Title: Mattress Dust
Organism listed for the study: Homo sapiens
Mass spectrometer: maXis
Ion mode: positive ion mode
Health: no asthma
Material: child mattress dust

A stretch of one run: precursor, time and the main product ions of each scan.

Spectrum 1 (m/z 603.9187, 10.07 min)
102.0691 | 393
133.0860 | 1000
134.0878 | 461
144.0738 | 847
166.0918 | 786
177.1110 | 797
188.1002 | 362
333.1873 | 426
377.2172 | 935
419.2331 | 297
421.2475 | 384
601.3961 | 305

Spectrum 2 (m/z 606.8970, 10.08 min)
133.0843 | 88
144.0729 | 49
166.0877 | 77
177.1109 | 48
188.1012 | 48
603.4442 | 446
604.4496 | 1000
606.8961 | 819

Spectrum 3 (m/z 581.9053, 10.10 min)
117.0918 | 235
133.0853 | 878
144.0768 | 594
166.0924 | 258
177.1122 | 814
221.1390 | 369
283.2628 | 1000
284.2647 | 289
289.1593 | 174
333.1825 | 199
377.2162 | 293
507.2811 | 155

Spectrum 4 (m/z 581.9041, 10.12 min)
102.0641 | 293
133.0850 | 880
144.0768 | 400
166.0878 | 293
177.1144 | 540
178.1153 | 227
188.1040 | 235
221.1346 | 209
283.2617 | 1000
284.2638 | 325
287.1460 | 211

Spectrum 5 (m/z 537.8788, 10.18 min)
102.0654 | 254
124.0830 | 263
133.0865 | 1000
144.0756 | 617
166.0910 | 279
177.1103 | 613
178.1113 | 227
221.1401 | 221
283.2617 | 358
333.1863 | 227
377.2181 | 360
421.2362 | 227
457.3234 | 215

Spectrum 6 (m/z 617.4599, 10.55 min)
615.4266 | 15
617.4583 | 1000

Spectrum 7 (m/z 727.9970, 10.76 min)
133.0849 | 668
144.0778 | 531
155.0978 | 292
166.0868 | 624
177.1124 | 1000
188.1020 | 302
210.1147 | 313
221.1363 | 364
287.1447 | 281
314.2486 | 292
333.1908 | 413
334.1938 | 246
421.2426 | 267
507.2695 | 274

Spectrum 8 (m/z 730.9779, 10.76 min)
133.0885 | 62
144.0769 | 82
166.0905 | 70
177.1102 | 105
188.1050 | 44
421.2418 | 68
728.9794 | 44
730.9781 | 1000

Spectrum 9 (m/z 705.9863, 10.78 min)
117.0906 | 266
133.0847 | 1000
144.0752 | 734
155.0997 | 275
166.0884 | 580
177.1111 | 807
188.1028 | 354
210.1136 | 334
221.1416 | 598
314.2411 | 217
333.1919 | 484
375.2033 | 262
377.2107 | 369
419.2239 | 254
421.2466 | 240
427.3029 | 227
457.3351 | 215
529.3861 | 213
701.3875 | 314

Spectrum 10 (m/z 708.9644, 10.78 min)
133.0867 | 88
144.0759 | 75
166.0881 | 41
177.1130 | 74
188.1028 | 64
210.1201 | 29
333.1846 | 33
377.2122 | 55
463.2523 | 30
657.3651 | 29
702.4059 | 28
708.9632 | 1000

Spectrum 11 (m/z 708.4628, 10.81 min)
144.0743 | 59
166.0891 | 91
177.1124 | 150
178.1188 | 50
188.1042 | 46
210.1125 | 41
708.4624 | 1000

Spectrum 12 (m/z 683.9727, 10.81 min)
133.0850 | 968
144.0753 | 788
155.1001 | 268
166.0895 | 1000
177.1113 | 537
188.1032 | 723
232.1273 | 511
243.1199 | 393
333.1842 | 683
377.2133 | 687
421.2468 | 626
525.2928 | 227

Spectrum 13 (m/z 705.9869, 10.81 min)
133.0878 | 1000
144.0751 | 529
155.0975 | 303
177.1116 | 500
178.1211 | 358
221.1367 | 421
333.1926 | 313
377.2121 | 450
378.2182 | 311

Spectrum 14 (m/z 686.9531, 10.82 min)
133.0853 | 67
144.0764 | 59
166.0921 | 94
177.1122 | 70
188.0967 | 31
221.1410 | 28
232.1292 | 25
333.1876 | 32
377.2165 | 30
421.2431 | 25
507.2695 | 25
657.3685 | 30
686.9509 | 1000

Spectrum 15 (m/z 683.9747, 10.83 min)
102.0670 | 259
133.0857 | 869
134.0895 | 372
144.0767 | 496
166.0898 | 211
177.1124 | 1000
210.1142 | 342
221.1376 | 386
265.1633 | 247
333.1917 | 324
377.2204 | 365
421.2417 | 352
657.3651 | 386

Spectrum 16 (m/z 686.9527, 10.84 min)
133.0860 | 99
144.0781 | 52
166.0894 | 133
177.1124 | 53
188.1025 | 123
377.2137 | 77
421.2347 | 43
463.2633 | 44
686.9507 | 1000

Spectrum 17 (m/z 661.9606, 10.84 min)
133.0846 | 1000
144.0755 | 523
155.0954 | 262
166.0928 | 370
177.1128 | 620
188.1013 | 285
210.1163 | 172
221.1404 | 306
232.1263 | 221
265.1641 | 232
333.1831 | 282
375.2022 | 176
377.2179 | 296
421.2423 | 222
427.3107 | 221
515.3652 | 206
657.3729 | 188

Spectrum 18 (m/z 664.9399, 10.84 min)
133.0837 | 32
144.0740 | 86
166.0895 | 42
177.1142 | 58
188.1068 | 26
333.1922 | 47
377.2169 | 28
664.9413 | 1000

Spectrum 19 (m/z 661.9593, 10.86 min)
117.0894 | 271
133.0863 | 909
144.0756 | 928
166.0884 | 829
177.1117 | 1000
178.1131 | 193
188.1026 | 512
221.1368 | 326
333.1862 | 238
349.1852 | 231
377.2146 | 302
419.2168 | 243
421.2446 | 329
657.3627 | 388
659.4686 | 681

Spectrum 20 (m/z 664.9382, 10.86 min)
133.0867 | 92
144.0748 | 86
166.0876 | 35
177.1133 | 72
188.1031 | 84
210.1146 | 30
664.9385 | 1000

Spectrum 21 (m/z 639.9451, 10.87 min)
117.0886 | 325
133.0858 | 619
144.0773 | 670
155.0988 | 213
166.0894 | 1000
177.1127 | 633
178.1171 | 198
188.1010 | 418
210.1112 | 267
221.1386 | 445
309.1862 | 193
311.2988 | 203
333.1907 | 232
377.2163 | 592
613.3466 | 184

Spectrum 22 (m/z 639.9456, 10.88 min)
102.0679 | 274
133.0860 | 912
144.0769 | 904
166.0895 | 1000
177.1114 | 419
188.1013 | 229
197.2293 | 205
210.1149 | 362
221.1410 | 321
333.1860 | 489
334.1904 | 231
377.2153 | 519
413.2849 | 243
419.2382 | 266
421.2456 | 436
441.3296 | 264
485.3409 | 262
529.3785 | 276
613.3417 | 249

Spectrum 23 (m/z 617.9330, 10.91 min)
102.0671 | 131
133.0863 | 1000
134.0893 | 173
144.0758 | 636
155.0987 | 140
166.0899 | 291
177.1127 | 480
188.1018 | 331
221.1399 | 254
265.1628 | 182
289.1664 | 115
333.1868 | 211
375.2017 | 135
377.2156 | 420
421.2469 | 246
457.3060 | 114
463.2523 | 122
465.2635 | 152
471.3284 | 119
543.3818 | 127
567.3037 | 140
615.4498 | 932

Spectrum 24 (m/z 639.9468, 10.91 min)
133.0866 | 531
144.0755 | 926
155.0973 | 289
166.0893 | 1000
177.1127 | 565
210.1139 | 469
221.1411 | 346
333.1846 | 469

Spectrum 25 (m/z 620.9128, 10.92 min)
133.0858 | 49
144.0774 | 54
166.0912 | 67
177.1155 | 73
188.1001 | 38
333.1936 | 39
349.1863 | 25
375.2022 | 25
377.2170 | 87
419.2298 | 32
421.2393 | 28
463.2487 | 32
620.9108 | 1000

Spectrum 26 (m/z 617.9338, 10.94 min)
133.0856 | 515
144.0764 | 1000
166.0887 | 372
177.1129 | 779
188.1044 | 332
210.1157 | 281
333.1887 | 271
375.2041 | 242
377.2118 | 312
378.2213 | 165
419.2284 | 159
421.2389 | 294
465.2678 | 205
515.3510 | 157
529.3751 | 279
569.3082 | 190
614.3477 | 190
615.4432 | 458

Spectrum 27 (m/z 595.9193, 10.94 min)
133.0854 | 1000
144.0758 | 854
166.0894 | 786
177.1111 | 989
188.1043 | 516
377.2182 | 551
378.2163 | 311
421.2434 | 258
525.2858 | 271
569.3102 | 293

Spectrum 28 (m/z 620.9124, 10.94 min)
144.0751 | 52
177.1142 | 86
221.1340 | 75
620.9111 | 1000

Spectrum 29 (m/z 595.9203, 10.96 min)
97.1003 | 222
133.0849 | 1000
144.0755 | 625
166.0890 | 591
177.1113 | 658
188.1020 | 467
210.1171 | 257
377.2171 | 578
419.2280 | 271
421.2404 | 202

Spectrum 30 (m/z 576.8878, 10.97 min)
133.0849 | 101
144.0766 | 74
166.0844 | 65
177.1126 | 207
469.3518 | 67
569.3049 | 58
576.8850 | 1000

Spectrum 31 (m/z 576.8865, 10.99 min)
133.0870 | 62
144.0729 | 147
166.0882 | 90
177.1091 | 98
188.1003 | 60
377.2122 | 50
569.3077 | 70
576.8857 | 1000

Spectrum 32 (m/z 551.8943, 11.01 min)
124.0802 | 221
133.0852 | 1000
144.0758 | 549
155.0981 | 213
166.0883 | 672
177.1122 | 698
188.1033 | 398
210.1139 | 237
333.1882 | 336
377.2116 | 573
525.2921 | 511

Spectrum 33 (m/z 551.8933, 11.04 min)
133.0845 | 1000
144.0789 | 417
166.0905 | 593
177.1100 | 831
188.0985 | 424
221.1387 | 441
333.1888 | 679
377.2109 | 517
421.2379 | 386

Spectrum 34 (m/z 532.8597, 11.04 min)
133.0863 | 122
144.0749 | 146
166.0878 | 157
177.1126 | 99
377.2181 | 147
525.2825 | 152
526.2900 | 127
532.8627 | 1000

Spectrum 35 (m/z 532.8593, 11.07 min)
133.0858 | 159
144.0815 | 90
289.1667 | 79
481.2606 | 86
525.2820 | 136
532.8604 | 1000

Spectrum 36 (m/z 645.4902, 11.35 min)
645.4900 | 1000

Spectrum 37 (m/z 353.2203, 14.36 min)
124.0870 | 153
148.0868 | 464
149.0911 | 110
189.1130 | 90
230.1396 | 1000
231.1414 | 114
232.1505 | 59
254.1413 | 50
272.1697 | 50
